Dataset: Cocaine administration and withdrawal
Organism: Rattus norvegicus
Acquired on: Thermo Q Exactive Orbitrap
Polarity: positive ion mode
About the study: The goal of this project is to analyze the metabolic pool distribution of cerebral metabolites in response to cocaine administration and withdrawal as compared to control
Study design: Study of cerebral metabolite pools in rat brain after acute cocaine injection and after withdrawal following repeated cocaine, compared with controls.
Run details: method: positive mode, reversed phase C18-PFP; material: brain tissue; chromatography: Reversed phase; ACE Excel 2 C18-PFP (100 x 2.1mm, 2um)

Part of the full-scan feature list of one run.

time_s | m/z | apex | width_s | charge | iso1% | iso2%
148 | 206.1 | 1.9e5 | 2 | - | - | -
148 | 375.0 | 1.7e5 | 2 | 1 | 28 | 9
148 | 240.9 | 1.6e5 | 2 | 1 | 20 | -
148 | 224.1 | 3.1e5 | 2 | 1 | 15 | -
149 | 596.3 | 2.6e5 | 2 | - | - | -
150 | 354.1 | 1.8e5 | 2 | 1 | 22 | -
150 | 359.4 | 2.2e5 | 2 | - | - | -
150 | 698.5 | 1.5e5 | 2 | - | - | -
151 | 227.2 | 2.4e5 | 19 | - | - | -
152 | 469.6 | 1.5e5 | 3 | 1 | 16 | -
153 | 197.1 | 5.8e5 | 2 | - | - | -
153 | 198.1 | 2.1e5 | 2 | - | - | -
153 | 598.2 | 1.5e5 | 4 | - | - | -
154 | 416.1 | 4.8e5 | 3 | 1 | 25 | 18
154 | 536.3 | 2.7e5 | 2 | - | - | -
154 | 169.2 | 7.3e6 | 2 | - | - | -
154 | 170.2 | 1.9e6 | 2 | 1 | 13 | -
154 | 186.1 | 1.6e6 | 3 | - | - | -
154 | 187.0 | 5.9e5 | 2 | 1 | 15 | -
154 | 336.8 | 5.8e5 | 2 | - | - | -
154 | 359.1 | 3.5e5 | 1 | - | - | -
154 | 337.8 | 2.4e5 | 2 | 1 | 26 | -
154 | 552.7 | 1.9e5 | 2 | 1 | 26 | -
154 | 360.1 | 1.6e5 | 2 | - | - | -
155 | 168.2 | 1.2e6 | 2 | - | - | -
155 | 352.8 | 7.2e5 | 2 | 1 | 36 | 5
155 | 351.7 | 2.1e5 | 2 | - | - | -
155 | 335.7 | 1.9e5 | 2 | - | - | -
155 | 151.2 | 1.5e5 | 9 | - | - | -
155 | 374.9 | 1.5e5 | 2 | 1 | 36 | -
155 | 574.9 | 1.5e5 | 3 | 1 | 45 | -
156 | 185.1 | 7.6e6 | 3 | - | - | -
156 | 368.8 | 3.0e6 | 2 | 1 | 19 | 2
156 | 202.0 | 8.0e5 | 2 | 1 | 15 | -
156 | 368.0 | 7.0e5 | 3 | - | - | -
156 | 201.2 | 2.9e5 | 3 | - | - | -
156 | 261.2 | 2.4e5 | 2 | 1 | 16 | -
156 | 391.0 | 2.3e5 | 2 | 1 | 18 | -
156 | 207.2 | 1.7e5 | 3 | - | - | -
156 | 385.6 | 1.6e5 | 2 | - | - | -
156 | 190.1 | 2.0e6 | 2 | 1 | 13 | -
157 | 150.2 | 2.4e5 | 10 | - | - | -
157 | 790.7 | 1.5e5 | 3 | - | - | -
157 | 531.6 | 3.3e5 | 2 | 1 | 22 | -
157 | 399.1 | 2.3e5 | 3 | 1 | 34 | -
157 | 481.2 | 1.6e5 | 3 | 1 | 18 | -
157 | 523.9 | 1.6e5 | 2 | - | - | -
158 | 401.8 | 5.4e5 | 4 | 1 | 21 | 6
159 | 415.7 | 3.0e6 | 2 | 1 | 18 | 3
159 | 357.1 | 2.8e6 | 2 | 1 | 24 | 4
159 | 414.0 | 5.0e5 | 2 | - | - | -
159 | 831.0 | 4.1e5 | 2 | - | - | -
159 | 567.0 | 2.6e5 | 3 | - | - | -
160 | 344.2 | 4.0e5 | 2 | 1 | 22 | 5
161 | 235.2 | 1.0e6 | 2 | 1 | 17 | 2
161 | 627.8 | 1.6e5 | 3 | 1 | 18 | -
161 | 375.1 | 1.6e5 | 2 | 1 | 22 | 10
162 | 488.6 | 2.0e5 | 2 | - | - | -
162 | 251.1 | 2.5e5 | 2 | 1 | 14 | -
162 | 268.0 | 2.3e5 | 2 | 1 | 17 | 10
163 | 302.2 | 3.0e5 | 2 | 1 | 14 | 7
164 | 362.0 | 4.5e6 | 2 | 1 | 17 | -
164 | 364.1 | 1.5e6 | 2 | 1 | 16 | 4
164 | 559.5 | 2.0e5 | 4 | 1 | 26 | -
164 | 398.1 | 1.5e5 | 3 | - | - | -
165 | 200.1 | 4.0e7 | 2 | 1 | 10 | 30
165 | 398.7 | 1.1e6 | 2 | 1 | 30 | -
165 | 400.7 | 7.0e5 | 2 | - | - | -
165 | 931.6 | 2.1e5 | 3 | - | - | -
165 | 154.2 | 1.9e5 | 2 | - | - | -
165 | 343.9 | 1.6e5 | 2 | - | - | -
165 | 698.8 | 1.7e5 | 6 | - | - | -
166 | 874.9 | 9.7e5 | 2 | 1 | 20 | 4
166 | 699.1 | 3.2e5 | 3 | - | - | -
166 | 656.6 | 2.6e6 | 2 | - | - | -
166 | 525.5 | 1.3e6 | 2 | - | - | -
166 | 656.0 | 4.3e5 | 2 | - | - | -
166 | 875.5 | 4.3e5 | 2 | - | - | -
166 | 502.9 | 2.6e5 | 2 | - | - | -
167 | 669.9 | 1.8e5 | 3 | 1 | 38 | 24
168 | 245.1 | 2.2e5 | 2 | 1 | 18 | -
168 | 495.7 | 1.9e5 | 3 | - | - | -
168 | 539.1 | 4.8e5 | 2 | 1 | 23 | 8
169 | 739.9 | 5.9e5 | 2 | 1 | 13 | -
169 | 592.2 | 3.9e5 | 3 | - | - | -
169 | 986.1 | 3.1e5 | 2 | - | - | -
170 | 970.2 | 1.9e6 | 3 | - | - | -
170 | 388.2 | 4.4e5 | 2 | 1 | 17 | 7
170 | 166.1 | 1.6e5 | 9 | - | - | -
170 | 970.4 | 1.4e6 | 4 | - | - | -
170 | 808.8 | 8.0e5 | 3 | - | - | -
170 | 655.6 | 2.7e5 | 2 | - | - | -
170 | 492.2 | 4.1e5 | 2 | - | - | -
171 | 647.9 | 1.9e5 | 3 | - | - | -
171 | 673.1 | 1.7e5 | 2 | - | - | -
171 | 509.9 | 5.5e5 | 2 | - | - | -
171 | 679.5 | 3.3e5 | 2 | - | - | -
172 | 969.7 | 3.1e5 | 5 | - | - | -
172 | 339.3 | 2.5e5 | 2 | 1 | 22 | -
172 | 377.2 | 5.1e6 | 2 | 1 | 20 | 3
172 | 752.6 | 4.3e5 | 2 | 1 | 32 | -
174 | 674.8 | 3.1e5 | 2 | - | - | -
174 | 570.6 | 1.7e5 | 2 | 1 | 15 | -
174 | 592.5 | 1.0e6 | 2 | - | - | -
174 | 506.4 | 6.6e5 | 2 | - | - | -
174 | 789.6 | 6.6e5 | 2 | - | - | -
174 | 634.9 | 3.9e5 | 4 | - | - | -
174 | 793.7 | 2.9e5 | 2 | - | - | -
174 | 654.7 | 2.7e5 | 2 | - | - | -
174 | 474.2 | 1.8e5 | 3 | 1 | 23 | -
175 | 793.1 | 3.8e5 | 2 | - | - | -
175 | 666.9 | 1.8e5 | 3 | 1 | 48 | -
175 | 669.7 | 1.5e5 | 3 | - | - | -
176 | 624.3 | 2.6e5 | 2 | - | - | -
176 | 655.1 | 1.3e6 | 3 | 1 | 5 | -
176 | 817.8 | 2.4e5 | 3 | - | - | -
176 | 818.6 | 2.2e6 | 2 | - | - | -
176 | 546.0 | 3.4e5 | 3 | - | - | -
176 | 642.4 | 2.4e5 | 3 | 1 | 13 | -
176 | 675.8 | 2.2e5 | 5 | - | - | -
176 | 375.2 | 1.8e5 | 2 | 1 | 23 | -
177 | 488.6 | 2.0e5 | 2 | 1 | 38 | -
177 | 513.9 | 1.7e5 | 3 | 1 | 26 | 15
177 | 900.5 | 1.5e5 | 3 | - | - | -
177 | 567.1 | 1.5e5 | 3 | - | - | -
177 | 244.0 | 9.4e6 | 2 | 1 | 14 | -
177 | 246.0 | 8.6e6 | 2 | 1 | 10 | 1
177 | 641.9 | 3.9e5 | 3 | - | - | -
177 | 855.5 | 3.2e5 | 2 | 1 | 59 | -
178 | 877.6 | 9.3e5 | 4 | 1 | 25 | 4
178 | 195.9 | 2.3e5 | 6 | - | - | -
178 | 197.1 | 1.5e5 | 2 | - | - | -
178 | 702.3 | 9.6e5 | 2 | 1 | 6 | -
178 | 877.2 | 5.7e5 | 3 | 1 | 40 | 7
178 | 585.5 | 3.8e5 | 2 | - | - | -
178 | 752.5 | 1.5e5 | 2 | 1 | 30 | -
178 | 432.2 | 4.5e5 | 2 | 1 | 23 | -
178 | 598.9 | 2.3e5 | 3 | - | - | -
179 | 479.8 | 3.8e5 | 4 | - | - | -
179 | 599.6 | 2.3e6 | 2 | - | - | -
179 | 799.0 | 1.2e6 | 3 | - | - | -
180 | 850.9 | 3.4e5 | 3 | 1 | 28 | -
180 | 638.6 | 5.8e5 | 4 | - | - | -
180 | 511.0 | 3.0e5 | 2 | 1 | 15 | -
181 | 682.9 | 6.3e5 | 3 | - | - | -
181 | 708.8 | 3.1e5 | 2 | 1 | 24 | -
181 | 546.5 | 2.3e5 | 3 | 1 | 27 | -
181 | 910.2 | 2.3e5 | 4 | 1 | 34 | -
182 | 596.1 | 2.4e6 | 3 | - | - | -
182 | 477.0 | 4.9e5 | 2 | - | - | -
182 | 590.3 | 2.4e5 | 2 | - | - | -
182 | 729.0 | 2.1e5 | 2 | 1 | 24 | 16
182 | 786.2 | 1.6e5 | 2 | - | - | -
182 | 794.3 | 1.5e6 | 2 | 1 | 11 | -
182 | 743.5 | 1.7e5 | 2 | - | - | -
182 | 786.7 | 2.9e5 | 2 | - | - | -
183 | 237.1 | 4.9e5 | 2 | 1 | 17 | 10
183 | 753.8 | 2.5e5 | 2 | 1 | 77 | -
183 | 595.3 | 1.9e5 | 4 | - | - | -
183 | 679.2 | 5.0e5 | 4 | - | - | -
183 | 743.8 | 3.6e5 | 3 | 1 | 23 | -
183 | 558.2 | 3.3e5 | 3 | - | - | -
183 | 543.7 | 2.6e5 | 3 | 1 | 11 | -
183 | 214.1 | 1.8e5 | 2 | 1 | 17 | -
184 | 754.4 | 6.3e5 | 3 | 1 | 18 | 7
184 | 679.5 | 4.9e5 | 2 | - | - | -
184 | 905.3 | 2.6e5 | 3 | 1 | 29 | -
184 | 603.8 | 3.7e5 | 2 | - | - | -
184 | 639.8 | 3.7e5 | 2 | - | - | -
184 | 771.0 | 1.1e6 | 2 | - | - | -
184 | 767.6 | 7.3e5 | 2 | - | - | -
184 | 959.1 | 4.3e5 | 2 | - | - | -
185 | 770.7 | 8.2e5 | 3 | - | - | -
185 | 617.0 | 3.0e5 | 3 | 1 | 14 | 8
186 | 736.3 | 3.9e5 | 2 | - | - | -
186 | 476.3 | 3.8e5 | 2 | 1 | 27 | 7
186 | 589.1 | 1.7e5 | 3 | - | - | -
186 | 981.0 | 1.7e5 | 3 | - | - | -
186 | 735.7 | 2.3e5 | 2 | - | - | -
187 | 813.3 | 5.0e5 | 3 | - | - | -
187 | 761.5 | 1.2e6 | 2 | - | - | -
187 | 609.4 | 6.5e5 | 2 | - | - | -
187 | 813.6 | 6.2e5 | 2 | - | - | -
187 | 650.9 | 1.9e5 | 2 | 1 | 24 | -
188 | 757.6 | 4.0e5 | 3 | - | - | -
188 | 732.8 | 3.2e5 | 3 | - | - | -
188 | 732.4 | 2.0e5 | 4 | - | - | -
188 | 814.1 | 1.6e5 | 3 | 1 | 78 | -
188 | 976.2 | 1.5e5 | 3 | - | - | -
189 | 586.3 | 1.5e5 | 2 | 1 | 14 | -
189 | 234.1 | 4.6e6 | 2 | 1 | 12 | 2
189 | 217.2 | 2.3e6 | 2 | 1 | 12 | 2
189 | 267.1 | 6.1e5 | 2 | 1 | 12 | 8
189 | 139.2 | 5.4e5 | 2 | 1 | 10 | -
189 | 376.1 | 2.7e5 | 2 | 1 | 22 | 26
189 | 239.2 | 2.3e5 | 2 | 1 | 13 | -
189 | 449.5 | 2.1e5 | 2 | 1 | 25 | -
189 | 649.4 | 2.0e5 | 2 | - | - | -
189 | 823.9 | 1.6e5 | 2 | - | - | -
189 | 160.2 | 1.5e5 | 2 | - | - | -
189 | 96.1 | 1.5e5 | 3 | - | - | -
189 | 811.0 | 3.4e5 | 2 | - | - | -
190 | 758.0 | 1.2e6 | 3 | - | - | -
190 | 606.6 | 5.2e5 | 3 | 1 | 9 | -
190 | 662.6 | 3.0e5 | 2 | 1 | 21 | -
190 | 752.2 | 2.0e5 | 2 | 1 | 39 | -
191 | 716.2 | 2.5e5 | 2 | - | - | -
191 | 894.9 | 2.5e5 | 3 | 1 | 16 | -
191 | 720.1 | 1.9e5 | 2 | - | - | -
193 | 520.3 | 3.7e5 | 2 | 1 | 22 | -
193 | 307.3 | 1.9e5 | 2 | 1 | 26 | -
193 | 902.2 | 1.8e5 | 4 | - | - | -
193 | 901.8 | 3.0e5 | 2 | - | - | -
194 | 721.9 | 3.4e5 | 2 | - | - | -
194 | 601.7 | 1.6e5 | 2 | 1 | 26 | -
195 | 763.0 | 2.5e5 | 2 | - | - | -
195 | 898.3 | 2.7e5 | 3 | - | - | -
195 | 719.2 | 3.4e5 | 3 | - | - | -
195 | 898.9 | 2.1e5 | 2 | - | - | -
195 | 599.4 | 1.6e5 | 3 | - | - | -
198 | 564.3 | 3.0e5 | 2 | 1 | 26 | -
199 | 741.1 | 2.1e5 | 2 | 1 | 36 | -
201 | 151.2 | 1.3e6 | 2 | 1 | 19 | -
204 | 608.4 | 1.7e5 | 2 | 1 | 37 | -
204 | 313.2 | 1.5e5 | 2 | 1 | 31 | -
205 | 817.2 | 2.0e5 | 3 | 1 | 25 | 10
206 | 247.1 | 1.7e5 | 2 | 1 | 18 | -
207 | 470.0 | 5.1e5 | 2 | 1 | 23 | 5
207 | 453.4 | 3.9e5 | 2 | 1 | 29 | 7
207 | 475.4 | 1.6e5 | 2 | 1 | 34 | -
208 | 335.3 | 3.6e5 | 2 | 1 | 11 | -
209 | 652.3 | 1.5e5 | 2 | 1 | 38 | -
210 | 199.0 | 3.7e6 | 2 | 1 | 14 | 2
210 | 182.2 | 2.5e6 | 2 | 1 | 16 | -
210 | 197.3 | 1.5e6 | 4 | - | - | -
210 | 203.1 | 9.4e5 | 2 | - | - | -
210 | 204.1 | 3.0e5 | 2 | - | - | -
210 | 167.2 | 2.8e5 | 3 | - | - | -
210 | 378.7 | 2.5e5 | 2 | 1 | 22 | -
210 | 198.0 | 1.1e7 | 2 | - | - | -
210 | 181.2 | 9.8e6 | 2 | - | - | -
210 | 180.2 | 1.6e6 | 2 | - | - | -
210 | 377.7 | 5.0e5 | 2 | - | - | -
210 | 135.2 | 4.6e5 | 3 | - | - | -
210 | 360.8 | 4.6e5 | 2 | - | - | -
210 | 382.9 | 3.8e5 | 2 | 1 | 32 | 14
210 | 737.8 | 3.1e5 | 3 | - | - | -
210 | 708.6 | 2.5e5 | 2 | 1 | 11 | -
210 | 361.8 | 2.5e5 | 2 | - | - | -
210 | 596.0 | 2.2e5 | 2 | - | - | -
210 | 595.0 | 2.2e5 | 2 | - | - | -
210 | 596.9 | 2.1e5 | 2 | - | - | -
210 | 376.9 | 2.0e5 | 3 | - | - | -
211 | 850.0 | 3.9e5 | 4 | 1 | 14 | -
211 | 151.2 | 2.9e5 | 4 | - | - | -
211 | 737.2 | 2.1e5 | 2 | - | - | -
211 | 593.9 | 1.8e5 | 2 | - | - | -
211 | 597.9 | 1.5e5 | 4 | - | - | -
213 | 357.3 | 3.5e5 | 2 | 1 | 6 | -
217 | 829.0 | 1.3e6 | 2 | - | - | -
217 | 379.3 | 3.6e5 | 2 | 1 | 5 | -
217 | 690.9 | 3.0e5 | 3 | - | - | -
217 | 832.1 | 2.0e5 | 2 | - | - | -
218 | 828.6 | 1.0e6 | 3 | - | - | -
219 | 861.4 | 3.4e5 | 2 | 1 | 21 | 8
221 | 401.4 | 4.7e5 | 2 | - | - | -
222 | 901.8 | 1.5e5 | 4 | - | - | -
223 | 280.3 | 2.3e5 | 3 | 1 | 25 | 14
224 | 151.2 | 1.6e6 | 2 | 1 | 13 | -
224 | 300.0 | 3.2e5 | 2 | 1 | 29 | -
224 | 150.1 | 7.0e6 | 2 | - | - | -
224 | 299.0 | 7.8e5 | 2 | - | - | -
224 | 167.0 | 6.1e5 | 2 | - | - | -
224 | 182.0 | 5.0e5 | 2 | - | - | -
224 | 423.4 | 3.2e5 | 2 | 1 | 10 | -
224 | 172.2 | 1.7e5 | 2 | - | - | -
224 | 298.0 | 1.7e5 | 2 | - | - | -
224 | 429.9 | 1.6e5 | 2 | 1 | 27 | 21
225 | 378.0 | 1.6e5 | 2 | - | - | -
226 | 163.2 | 2.3e5 | 3 | - | - | -
226 | 180.1 | 7.5e5 | 3 | - | - | -
227 | 901.2 | 1.9e5 | 4 | - | - | -
227 | 901.0 | 1.9e5 | 3 | - | - | -
227 | 445.4 | 3.6e5 | 2 | 1 | 14 | -
229 | 243.1 | 4.7e5 | 2 | 1 | 17 | -
229 | 879.2 | 2.0e5 | 2 | - | - | -
230 | 171.2 | 1.9e6 | 3 | 1 | 11 | -
230 | 341.0 | 1.6e5 | 2 | 1 | 18 | -
231 | 930.2 | 4.7e5 | 4 | - | - | -
231 | 467.4 | 3.6e5 | 2 | 1 | 11 | 11
231 | 929.8 | 2.8e5 | 3 | 1 | 82 | 19
232 | 455.4 | 1.8e5 | 3 | 1 | 32 | 12
232 | 206.2 | 1.5e5 | 2 | 1 | 23 | -
232 | 321.1 | 1.7e5 | 3 | 1 | 23 | 14
233 | 489.3 | 3.6e5 | 2 | - | - | -
234 | 319.0 | 6.2e5 | 2 | - | - | -
234 | 602.9 | 5.0e5 | 2 | - | - | -
234 | 604.0 | 4.8e5 | 2 | 1 | 37 | 13
234 | 301.2 | 4.6e5 | 2 | - | - | -
234 | 302.2 | 3.4e5 | 2 | - | - | -
234 | 320.0 | 2.9e5 | 2 | - | - | -
234 | 318.1 | 2.1e5 | 2 | - | - | -
234 | 300.1 | 1.6e5 | 2 | - | - | -
234 | 196.0 | 2.7e5 | 3 | - | - | -
236 | 511.4 | 3.5e5 | 2 | - | - | -
238 | 293.0 | 1.5e5 | 2 | - | - | -
238 | 533.5 | 2.8e5 | 2 | 1 | 16 | -
239 | 220.1 | 1.6e5 | 2 | - | - | -
241 | 555.5 | 2.6e5 | 2 | 1 | 14 | -
242 | 366.3 | 1.9e6 | 2 | 1 | 26 | 4
243 | 577.5 | 2.2e5 | 2 | 1 | 10 | -
247 | 420.4 | 1.5e5 | 2 | 1 | 12 | 23
247 | 621.5 | 1.6e5 | 2 | 1 | 18 | 15
248 | 139.2 | 2.1e6 | 2 | 1 | 9 | -
248 | 212.0 | 5.8e5 | 2 | 1 | 25 | -
248 | 195.2 | 2.8e5 | 2 | - | - | -
248 | 846.6 | 1.5e5 | 2 | 1 | 25 | 30
249 | 435.1 | 1.8e5 | 2 | - | - | -
250 | 449.8 | 1.8e5 | 2 | - | - | -
250 | 96.0 | 1.7e5 | 6 | - | - | -
251 | 426.3 | 1.5e5 | 3 | 1 | 29 | -
252 | 464.4 | 2.7e5 | 2 | - | - | -
253 | 939.5 | 2.3e5 | 2 | 1 | 38 | -
253 | 933.9 | 1.6e5 | 4 | - | - | -
253 | 479.1 | 3.5e5 | 2 | 1 | 13 | 16
253 | 933.5 | 2.0e5 | 4 | 1 | 32 | -
255 | 493.8 | 3.1e5 | 2 | - | - | -
255 | 999.5 | 2.6e5 | 2 | - | - | -
257 | 508.6 | 2.3e5 | 2 | 1 | 13 | -
258 | 523.3 | 2.7e5 | 2 | - | - | -
258 | 977.9 | 7.0e5 | 2 | - | - | -
258 | 967.1 | 2.5e5 | 3 | 1 | 36 | 16
259 | 966.4 | 5.1e5 | 2 | - | - | -
259 | 978.4 | 2.4e5 | 4 | 1 | 97 | -
259 | 973.2 | 1.7e5 | 2 | 1 | 69 | 28
259 | 917.0 | 1.5e5 | 3 | 1 | 25 | -
259 | 537.9 | 2.7e5 | 2 | - | - | -
260 | 161.1 | 1.9e5 | 3 | - | - | -
260 | 552.6 | 2.7e5 | 2 | - | - | -
262 | 567.3 | 2.8e5 | 2 | - | - | -
263 | 581.9 | 2.6e5 | 2 | - | - | -
264 | 596.7 | 1.9e5 | 2 | - | - | -
264 | 96.0 | 1.9e5 | 3 | - | - | -
265 | 454.3 | 2.6e5 | 6 | 1 | 26 | 10
265 | 920.6 | 2.1e5 | 2 | 1 | 26 | -
265 | 914.6 | 1.6e5 | 2 | 1 | 36 | 28
265 | 611.3 | 1.5e5 | 2 | 1 | 25 | -
267 | 976.7 | 1.8e5 | 2 | - | - | -
268 | 982.2 | 2.0e5 | 3 | - | - | -
268 | 496.1 | 1.5e5 | 3 | 1 | 30 | -
269 | 507.1 | 1.9e5 | 2 | 1 | 36 | -
269 | 518.1 | 1.5e5 | 2 | 1 | 34 | 26
270 | 809.2 | 2.4e5 | 3 | 1 | 41 | -
270 | 803.6 | 1.7e5 | 3 | 1 | 78 | -
270 | 798.0 | 2.4e5 | 2 | - | - | -
270 | 804.0 | 1.6e5 | 3 | 1 | 23 | -
271 | 242.0 | 2.5e6 | 2 | 1 | 15 | 6
271 | 256.0 | 2.5e5 | 2 | - | - | -
271 | 256.8 | 1.6e5 | 2 | - | - | -
271 | 225.2 | 9.8e5 | 2 | - | - | -
271 | 540.1 | 1.6e5 | 2 | - | - | -
271 | 227.1 | 4.3e5 | 2 | 1 | 17 | -
272 | 226.1 | 1.4e6 | 2 | - | - | -
272 | 209.2 | 4.3e5 | 2 | - | - | -
272 | 199.2 | 3.4e5 | 2 | - | - | -
272 | 551.0 | 1.8e5 | 2 | 1 | 39 | -
272 | 208.3 | 1.5e5 | 2 | - | - | -
273 | 322.2 | 2.6e5 | 2 | 1 | 22 | 8
273 | 562.1 | 2.1e5 | 2 | 1 | 25 | 27
273 | 573.2 | 2.4e5 | 2 | 1 | 32 | -
274 | 584.0 | 1.7e5 | 2 | - | - | -
275 | 595.1 | 1.7e5 | 2 | - | - | -
275 | 96.0 | 1.8e5 | 8 | - | - | -
276 | 408.3 | 1.6e6 | 2 | 1 | 25 | 5
279 | 223.0 | 1.9e5 | 2 | 1 | 23 | -
279 | 541.4 | 1.6e5 | 3 | - | - | -
280 | 550.2 | 1.7e5 | 2 | 1 | 55 | -
280 | 559.1 | 2.1e5 | 2 | 1 | 45 | 18
281 | 567.8 | 2.3e5 | 2 | 1 | 39 | -
281 | 577.5 | 1.5e5 | 2 | - | - | -
282 | 576.6 | 2.3e5 | 2 | - | - | -
282 | 585.4 | 2.6e5 | 2 | 1 | 47 | -
282 | 594.3 | 2.0e5 | 2 | - | - | -
283 | 603.1 | 2.4e5 | 2 | 1 | 35 | -
283 | 611.8 | 2.2e5 | 2 | 1 | 51 | -
284 | 620.7 | 2.2e5 | 2 | - | - | -
284 | 256.0 | 7.1e5 | 2 | 1 | 18 | 7
284 | 239.2 | 2.5e5 | 2 | - | - | -
284 | 629.5 | 1.7e5 | 2 | 1 | 63 | -
284 | 638.3 | 1.7e5 | 2 | 1 | 56 | 19
284 | 534.9 | 1.6e5 | 2 | - | - | -
285 | 647.1 | 1.5e5 | 2 | - | - | -
285 | 549.5 | 1.8e5 | 2 | - | - | -
286 | 158.2 | 8.0e5 | 2 | 1 | 11 | -
286 | 557.0 | 1.7e5 | 2 | - | - | -
286 | 396.1 | 2.7e5 | 2 | 1 | 23 | -
288 | 279.2 | 2.9e5 | 2 | 1 | 25 | -
290 | 96.8 | 9.6e5 | 29 | - | - | -
292 | 96.0 | 1.6e5 | 5 | - | - | -
293 | 225.2 | 7.2e5 | 2 | 1 | 18 | -
